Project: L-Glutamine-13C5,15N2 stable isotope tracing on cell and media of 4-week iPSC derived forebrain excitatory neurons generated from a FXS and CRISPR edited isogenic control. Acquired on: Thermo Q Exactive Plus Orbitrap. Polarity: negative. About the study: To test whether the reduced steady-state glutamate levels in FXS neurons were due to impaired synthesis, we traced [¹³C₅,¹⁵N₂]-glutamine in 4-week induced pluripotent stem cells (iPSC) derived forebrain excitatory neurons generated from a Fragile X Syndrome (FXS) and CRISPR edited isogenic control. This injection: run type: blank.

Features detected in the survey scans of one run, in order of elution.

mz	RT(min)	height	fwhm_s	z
214.073	3.84	7.8e4	22	-
119.060	3.84	7.7e4	33	-
196.062	3.84	7.5e4	10	-
164.046	3.84	7.5e4	41	-
89.013	3.84	7.1e4	19	-
142.040	3.84	7.0e4	9	-
228.089	3.84	6.4e4	23	-
135.019	3.84	6.4e4	22	-
162.078	3.84	6.4e4	20	-
159.030	3.84	6.3e4	7	-
158.035	3.84	6.1e4	7	-
200.057	3.84	6.0e4	19	-
174.077	3.84	5.9e4	26	-
203.093	3.84	5.8e4	10	-
158.071	3.84	5.8e4	29	-
140.045	3.84	5.7e4	12	-
94.003	3.84	5.5e4	12	-
180.077	3.84	5.4e4	25	-
211.073	3.84	5.3e4	10	-
230.104	3.84	5.2e4	9	-
176.082	3.84	5.1e4	25	-
141.066	3.84	5.0e4	26	-
199.061	3.84	5.0e4	25	-
136.050	3.86	2.7e5	14	-
147.067	3.86	1.8e5	20	-
146.071	3.86	1.4e5	26	-
173.082	3.86	1.3e5	30	-
216.089	3.86	1.0e5	19	-
116.024	3.86	1.0e5	19	-
134.071	3.86	9.8e4	25	-
212.094	3.86	8.2e4	23	-
164.082	3.86	7.4e4	38	-
191.093	3.86	6.4e4	12	-
201.077	3.86	6.4e4	25	-
174.066	3.86	6.0e4	19	-
176.046	3.86	5.1e4	26	-
188.035	3.88	5.6e4	19	-
136.990	3.91	4.6e5	13	-
179.034	3.91	1.9e5	14	-
148.039	3.91	6.3e4	20	-
218.067	3.93	1.2e5	14	-
107.049	3.93	9.7e4	20	-
116.049	3.93	8.3e4	16	-
165.066	3.93	5.3e4	39	-
214.108	3.93	5.0e4	39	-
136.050	4.03	1.4e5	6	-
232.924	4.03	6.4e4	33	-
172.957	4.05	4.1e5	55	-
154.946	4.05	1.4e5	57	-
355.074	4.08	8.0e4	19	-
173.957	4.08	5.4e4	49	-
181.071	4.08	5.4e4	72	-
194.905	4.10	1.1e5	62	-
289.102	4.13	4.6e5	25	1
333.092	4.13	8.1e4	29	1
263.078	4.13	6.7e4	32	-
200.002	4.13	5.6e4	12	-
452.150	4.13	5.4e4	29	-
157.076	4.15	8.5e4	23	-
258.921	4.15	6.8e4	56	-
277.018	4.15	4.0e5	11	1
133.059	4.17	5.8e4	22	-
330.146	4.18	5.3e4	30	-
91.029	4.20	5.3e5	16	-
87.007	4.20	4.0e5	25	-
131.035	4.20	3.6e5	4	-
130.040	4.20	3.5e5	19	-
136.050	4.20	3.0e5	13	-
408.124	4.20	1.5e5	33	1
146.035	4.20	1.3e5	19	-
187.062	4.20	1.3e5	16	-
116.024	4.20	1.0e5	7	-
183.067	4.20	9.5e4	10	-
213.089	4.20	9.3e4	14	-
214.073	4.20	8.9e4	7	-
184.062	4.20	8.5e4	20	-
203.093	4.20	7.6e4	16	-
226.072	4.20	7.4e4	10	-
89.013	4.20	7.3e4	14	-
212.094	4.20	6.9e4	12	-
225.089	4.20	6.9e4	9	-
110.043	4.20	6.9e4	37	-
140.034	4.20	6.4e4	32	-
196.062	4.20	6.4e4	6	-
94.003	4.20	6.3e4	4	-
400.112	4.20	6.3e4	26	-
135.030	4.20	6.1e4	7	-
178.061	4.20	6.0e4	17	-
200.057	4.20	5.9e4	17	-
158.071	4.20	5.5e4	12	-
237.090	4.20	5.5e4	6	-
120.019	4.20	5.2e4	19	-
156.056	4.20	5.1e4	7	-
267.048	4.22	2.1e5	13	1
193.071	4.25	8.0e4	110	-
110.975	4.27	3.5e5	13	-
145.013	4.27	1.0e5	13	-
243.006	4.27	8.2e4	16	-
392.069	4.27	6.8e4	17	-
289.048	4.27	6.2e4	14	-
